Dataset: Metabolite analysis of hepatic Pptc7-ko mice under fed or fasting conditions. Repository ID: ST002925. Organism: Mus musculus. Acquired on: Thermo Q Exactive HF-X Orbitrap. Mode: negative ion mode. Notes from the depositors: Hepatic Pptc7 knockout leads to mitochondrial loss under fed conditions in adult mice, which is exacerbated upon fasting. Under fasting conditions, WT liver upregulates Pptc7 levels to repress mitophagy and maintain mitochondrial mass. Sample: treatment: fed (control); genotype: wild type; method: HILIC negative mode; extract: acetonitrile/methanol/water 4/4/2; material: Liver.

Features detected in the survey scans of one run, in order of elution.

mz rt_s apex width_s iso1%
614.9276 723 6.7e5 9 -
392.9370 723 5.8e5 8 -
162.9390 724 2.8e6 6 -
314.9054 724 7.4e5 8 -
516.9506 725 1.7e6 9 17
140.6055 725 7.7e5 6 -
598.9535 726 7.7e5 6 -
376.9631 726 6.5e5 7 -
322.9939 727 1.1e6 9 -
141.0479 728 3.3e6 4 -
322.0001 728 1.6e6 9 -
278.9861 728 8.3e5 9 -
298.9313 728 9.3e5 11 -
500.9769 729 2.5e6 8 15
582.9798 729 1.6e6 7 -
112.0506 729 1.5e6 19 -
360.9891 729 1.2e6 8 -
380.9346 729 9.0e5 8 -
374.9193 729 8.9e5 11 -
456.9227 729 6.9e5 6 -
178.9719 729 4.2e6 14 -
254.9606 729 3.7e6 554 -
551.0322 729 3.4e6 5 17
567.0059 729 3.1e6 6 13
345.0153 729 1.5e6 7 -
649.0093 729 1.2e6 4 21
633.0353 729 1.2e6 5 -
116.9714 729 1.1e6 12 -
260.9755 729 1.0e6 9 -
225.9941 729 9.9e5 6 -
209.0037 729 9.7e5 6 -
291.0072 729 9.5e5 6 -
442.9921 729 9.2e5 5 -
222.8036 729 8.1e5 9 -
364.9603 729 7.8e5 7 -
664.9830 729 7.1e5 6 -
440.9488 729 6.7e5 8 -
390.0005 729 6.7e5 5 -
307.9974 729 6.4e5 6 -
194.9393 729 6.0e5 14 -
282.9575 730 1.6e6 8 -
358.9453 730 1.2e6 8 -
427.0182 730 7.1e5 7 -
127.9955 730 7.0e5 9 -
171.0267 730 6.3e5 10 -
263.0123 731 1.5e6 7 -
122.0213 731 1.0e6 13 -
141.0462 731 4.3e6 11 -
181.0086 731 1.8e6 9 -
276.9424 731 1.1e6 9 -
91.0291 731 1.1e6 8 -
99.0053 732 2.2e6 13 -
141.5146 732 8.2e5 8 -
141.4281 733 8.3e5 7 -
140.9294 734 6.7e5 3 -
141.1230 737 2.2e6 10 -
120.0373 737 1.0e6 31 -
148.9693 737 7.3e5 57 -
146.8496 738 7.3e5 35 -
141.0481 740 6.9e5 4 -
330.9015 740 9.7e5 90 -
387.1171 741 1.6e6 5 13
88.0393 742 1.2e6 13 -
140.9851 745 1.2e6 4 -
202.9383 745 2.1e6 12 6
112.0506 745 1.1e6 6 -
76.9689 745 6.4e5 8 -
124.0063 746 1.3e6 17 -
141.0465 746 6.3e5 9 -
221.0597 747 8.6e5 6 -
101.0234 749 7.9e5 49 -
253.0860 749 5.4e6 5 8
275.0682 749 9.1e5 4 -
91.0291 750 1.2e6 18 -
112.0506 751 9.7e5 31 -
155.1241 751 8.5e5 33 -
173.1024 751 6.7e5 32 -
84.9501 752 8.3e5 18 -
112.9845 753 6.3e5 124 -
84.9501 754 9.9e5 3 -
218.1392 754 1.1e6 8 10
133.0133 755 1.9e6 25 5
120.0373 756 1.1e6 22 -
211.0008 756 7.0e5 5 -
174.9464 757 3.1e6 123 -
124.0006 757 1.3e6 11 -
76.9689 757 7.9e5 13 -
312.0600 758 8.5e5 4 -
140.9076 758 1.4e6 14 -
96.9750 758 1.1e6 202 -
68.0131 758 7.4e5 209 -
95.9791 759 8.5e5 24 -
136.9902 760 1.6e6 33 -
124.0063 762 1.2e6 14 -
103.0390 765 1.1e6 13 -
127.0002 767 1.2e6 3 -
127.0002 770 1.0e6 396 -
469.9313 772 6.5e5 3 -
296.9653 772 6.2e5 3 16
222.0144 772 5.3e6 4 -
133.0133 772 2.6e6 67 -
373.9435 772 1.4e6 4 21
313.9768 772 1.1e6 4 -
355.9331 772 1.1e6 4 18
124.0006 772 1.0e6 59 -
391.9542 772 9.6e5 3 19
237.9882 772 7.2e5 4 -
303.0125 772 6.8e5 3 -
281.0308 772 6.0e5 3 -
377.9149 772 5.8e5 5 -
140.9854 774 1.2e6 5 -
141.1227 774 6.8e5 7 -
140.9076 776 1.3e6 15 -
140.9854 776 1.2e6 11 -
88.0393 776 9.4e5 27 -
84.9501 777 1.1e6 26 -
103.0390 779 1.4e6 18 -
76.9689 779 9.8e5 21 -
124.0063 780 1.1e6 8 -
124.0063 783 1.2e6 3 -
154.0266 783 8.1e5 4 13
76.9689 785 9.2e5 9 -
154.8760 786 1.3e6 9 -
172.8100 786 1.2e6 9 -
155.1240 786 8.9e5 6 -
173.1023 786 8.5e5 6 12
141.1229 786 7.0e5 3 -
232.6943 786 6.0e5 9 -
84.9501 788 1.2e6 7 -
252.9239 789 1.4e6 130 -
124.0063 790 1.4e6 5 -
140.9853 791 1.1e6 5 -
76.9689 791 1.0e6 18 -
154.9650 791 6.2e5 36 -
423.0297 792 6.9e5 7 -
172.9979 795 6.0e5 7 -
140.9852 796 7.8e5 3 -
136.9902 798 2.1e6 41 -
194.0580 803 1.7e6 6 -
172.9152 803 5.9e5 15 -
101.0233 805 6.6e5 56 -
234.9136 805 7.3e5 99 -
91.0291 806 1.4e6 100 -
154.9653 806 6.3e5 15 -
247.0485 807 1.4e6 7 10
230.0219 807 1.2e6 7 -
154.8759 807 9.5e5 4 -
172.8098 807 8.5e5 3 -
88.0393 808 9.2e5 109 -
116.9275 808 8.3e5 177 -
103.0390 810 1.3e6 57 -
136.9902 811 2.2e6 29 -
76.9689 811 9.7e5 5 -
120.0373 818 1.1e6 71 -
155.1246 822 7.6e5 3 -
173.1031 822 6.7e5 3 -
124.0063 827 2.8e6 3 -
128.0343 827 1.5e6 202 -
155.1243 830 7.9e5 5 -
173.1028 830 7.3e5 8 -
136.9902 833 2.0e6 5 -
192.0423 833 1.9e6 7 6
133.0132 835 2.2e6 16 -
84.9501 835 1.6e6 36 -
136.9902 836 2.2e6 6 -
140.9852 836 1.2e6 16 -
154.9645 836 6.9e5 11 -
79.9563 840 1.8e6 3 -
155.0354 843 7.1e5 28 -
136.9902 844 2.4e6 14 -
76.9689 845 1.1e6 44 -
155.1248 845 1.6e6 3 -
173.1033 845 1.4e6 2 -
154.8748 845 1.4e6 3 -
172.8086 845 1.3e6 3 -
233.1529 845 8.1e5 3 -
141.1236 845 7.5e5 3 -
140.9067 845 6.7e5 3 -
79.9562 850 3.7e6 2 -
111.9461 850 1.6e6 6 -
133.0132 851 1.7e6 3 -
84.9501 851 1.4e6 3 -
140.9852 852 1.2e6 20 -
191.0190 854 7.5e5 98 -
122.9842 855 7.4e5 5 -
78.9579 856 2.9e6 10 -
84.9501 856 1.6e6 4 -
194.9052 856 9.3e5 161 -
415.9906 856 6.7e5 5 -
133.0132 857 2.2e6 10 -
236.9526 857 2.1e6 525 -
120.0373 857 1.1e6 14 -
295.9199 857 1.1e6 340 -
91.0291 858 1.2e6 5 -
76.9689 859 1.1e6 18 -
336.8984 861 2.4e6 501 -
111.9461 861 3.1e6 5 -
154.9668 862 7.0e5 16 -
172.9167 862 6.3e5 37 -
96.9685 865 2.5e6 5 -
136.9902 866 2.2e6 13 -
155.1246 867 1.2e6 7 -
173.1030 867 1.1e6 7 -
140.9069 867 7.4e5 7 -
232.6930 867 7.2e5 7 -
141.1233 867 5.8e5 7 -
337.8977 868 7.2e5 62 -
124.0063 868 3.0e6 5 -
96.9685 869 2.5e6 4 -
133.0132 869 1.7e6 5 -
154.8752 869 1.5e6 7 -
140.9852 870 1.0e6 4 -
154.9647 870 7.6e5 19 -
172.9146 870 6.3e5 17 -
96.9685 872 2.3e6 3 -
84.9501 872 1.6e6 7 -
140.9851 874 1.1e6 3 -
134.0462 875 1.3e6 26 -
96.9685 877 2.3e6 6 -
172.9969 877 5.8e5 8 -
95.9791 878 1.3e6 134 -
140.9852 878 1.2e6 7 -
76.9689 878 1.1e6 20 -
133.0132 881 1.6e6 88 -
96.9685 882 2.2e6 5 -
103.0390 882 1.4e6 48 -
91.0291 882 1.3e6 19 -
116.0244 882 1.1e6 85 -
136.9902 883 2.5e6 30 -
155.1246 883 1.7e6 4 -
173.1030 883 1.5e6 4 -
141.1233 883 7.7e5 4 -
84.9501 884 1.6e6 16 -
155.0353 884 7.6e5 23 -
96.9685 887 2.3e6 11 -
470.8846 887 1.0e6 186 -
154.9666 887 7.9e5 18 -
156.9432 888 1.4e6 465 -
172.9154 888 7.3e5 47 -
155.1247 888 1.8e6 2 -
173.1031 888 1.6e6 2 -
141.1234 888 8.5e5 2 -
140.9068 888 8.5e5 2 -
233.1526 888 8.2e5 2 -
136.9349 890 6.2e5 9 -
154.9646 890 7.8e5 9 -
91.0291 892 1.2e6 3 -
154.8752 892 2.0e6 7 -
84.9501 892 1.5e6 4 -
140.9071 892 9.0e5 7 -
96.9685 899 2.0e6 10 -
140.9852 900 1.3e6 14 -
154.9653 900 8.5e5 30 -
471.8820 900 7.2e5 28 -
610.7897 900 7.6e5 36 -
155.0376 902 7.0e5 4 -
155.9460 906 2.2e6 467 -
91.0291 906 1.2e6 22 -
373.8971 906 1.6e6 420 -
136.9348 906 6.0e5 6 -
96.9685 909 1.9e6 3 -
136.9349 909 6.7e5 12 -
209.9335 909 1.3e6 463 -
96.9685 910 1.9e6 5 -
84.9501 910 1.5e6 7 -
511.8090 910 7.6e5 169 -
88.0393 910 7.3e5 36 -
136.9902 911 2.4e6 9 -
140.9852 911 1.3e6 9 -
96.9686 915 1.9e6 4 -
103.0390 915 1.3e6 78 -
155.1246 916 1.5e6 5 -
173.1030 916 1.3e6 3 -
76.9689 916 1.2e6 24 -
91.0291 916 1.1e6 4 -
173.0001 917 7.0e5 3 -
116.0244 917 1.1e6 34 -
82.9531 918 4.6e6 364 -
84.9501 918 1.8e6 14 -
91.0291 922 1.1e6 9 -
76.9689 923 1.1e6 9 -
140.9852 925 1.3e6 19 -
84.9501 927 1.6e6 5 -
120.0373 927 1.2e6 69 -
96.9685 931 1.7e6 4 -
84.9501 931 1.4e6 3 -
91.0291 932 1.1e6 6 -
154.9660 932 8.1e5 21 -
116.9275 933 6.0e5 29 -
155.0375 935 7.3e5 6 -
172.9977 935 7.3e5 24 -
136.9902 938 2.5e6 23 -
116.0243 938 9.1e5 3 10
491.8013 939 1.0e6 230 -
154.8752 939 2.1e6 9 -
172.8091 939 1.8e6 10 -
91.0291 939 1.2e6 12 -
414.8211 939 1.1e6 302 -
232.6929 939 9.8e5 16 -
140.9069 939 9.2e5 9 -
233.1521 939 8.0e5 10 -
84.9501 940 1.5e6 16 -
130.9563 940 9.2e5 172 -
366.8855 940 9.0e5 214 -
396.8644 940 7.6e5 339 -
552.7664 942 1.9e6 300 -
393.9038 942 1.7e6 440 -
237.9499 942 1.6e6 499 -
474.8405 942 7.1e5 93 -
689.7126 942 6.0e5 40 -
690.7106 942 5.9e5 41 -
175.9534 943 6.9e5 469 -
469.8851 944 3.3e6 395 -
136.9902 944 2.5e6 10 -
551.7685 944 2.3e6 128 -
352.8570 944 2.1e6 386 -
449.8454 944 1.3e6 329 -
630.7440 944 1.3e6 98 -
313.8976 944 1.2e6 356 -
547.8628 944 1.1e6 102 -
442.8663 944 5.8e5 18 -
553.7653 945 7.0e5 72 -
140.9852 947 1.5e6 10 -
91.0291 948 1.2e6 6 -
76.9689 948 1.2e6 26 -
210.9310 949 4.7e6 481 -
509.8120 949 3.5e6 325 -
288.9087 949 2.8e6 439 -
451.8745 949 8.2e5 213 -
154.9671 949 7.4e5 14 -
688.7130 950 1.1e6 100 -
492.7987 950 8.0e5 46 -
412.8244 951 4.5e6 336 29
315.9267 951 3.0e6 517 -
628.7461 951 2.8e6 329 -
96.9686 951 1.6e6 31 -
124.0063 952 1.3e6 43 -
116.0244 952 1.1e6 124 -
155.0354 952 8.9e5 58 -
76.9689 954 1.2e6 11 -
120.0373 954 1.1e6 30 -
154.9648 954 8.1e5 24 -
91.0291 957 1.2e6 8 -
294.8878 960 5.5e6 417 -
392.9068 960 2.8e6 449 -
490.8017 960 2.5e6 301 -
364.8888 960 1.8e6 385 -
450.8429 960 9.7e5 248 -
233.9776 960 3.0e6 492 -
136.9902 960 2.4e6 20 -
91.0291 961 1.2e6 5 -
120.0373 961 1.0e6 7 -
173.0000 963 7.0e5 19 -
154.9641 965 7.1e5 6 -
172.9138 965 5.9e5 6 -
154.9665 965 8.9e5 11 -
88.0393 965 7.8e5 34 -
155.0376 965 6.9e5 8 -
140.9852 969 1.2e6 22 -
172.9162 969 7.8e5 34 -
76.9689 971 1.2e6 9 -
136.9349 971 6.8e5 25 -
136.9902 971 2.5e6 4 -
234.9283 972 1.9e6 473 -
91.0291 973 1.1e6 11 -
115.0390 973 6.4e5 24 -
101.0234 973 7.5e5 241 -
76.9689 974 1.1e6 8 -
136.9348 975 6.2e5 5 -
119.9459 976 6.0e5 44 -
214.9679 976 1.1e6 468 -
155.0376 976 8.1e5 5 -
173.0003 976 6.8e5 5 -
136.9348 979 6.5e5 12 -
172.9976 982 7.6e5 29 -
136.9902 983 2.4e6 18 -
88.0393 983 6.0e5 5 -
373.8639 985 1.4e6 397 -
76.9689 985 1.2e6 34 -
91.0291 985 1.1e6 8 -
140.9852 989 1.4e6 8 -
96.9686 990 1.4e6 34 -
335.9021 992 6.3e5 370 -
116.9275 992 6.1e5 72 -
136.9902 993 2.7e6 13 -
550.7689 994 5.3e6 317 -
448.8457 994 3.9e6 356 -
293.9449 994 2.5e6 481 -
629.7458 994 1.6e6 107 -
140.9852 994 1.3e6 8 -
91.0291 994 1.1e6 7 -
295.8871 994 9.1e5 345 -
130.9563 995 9.3e5 99 -
136.9348 995 6.2e5 20 -
294.9419 996 1.9e6 462 -
124.0063 996 1.4e6 77 -
431.8346 997 4.2e6 367 -
432.8318 997 3.1e6 348 -
155.0373 997 8.0e5 19 -
154.9672 999 6.4e5 11 -
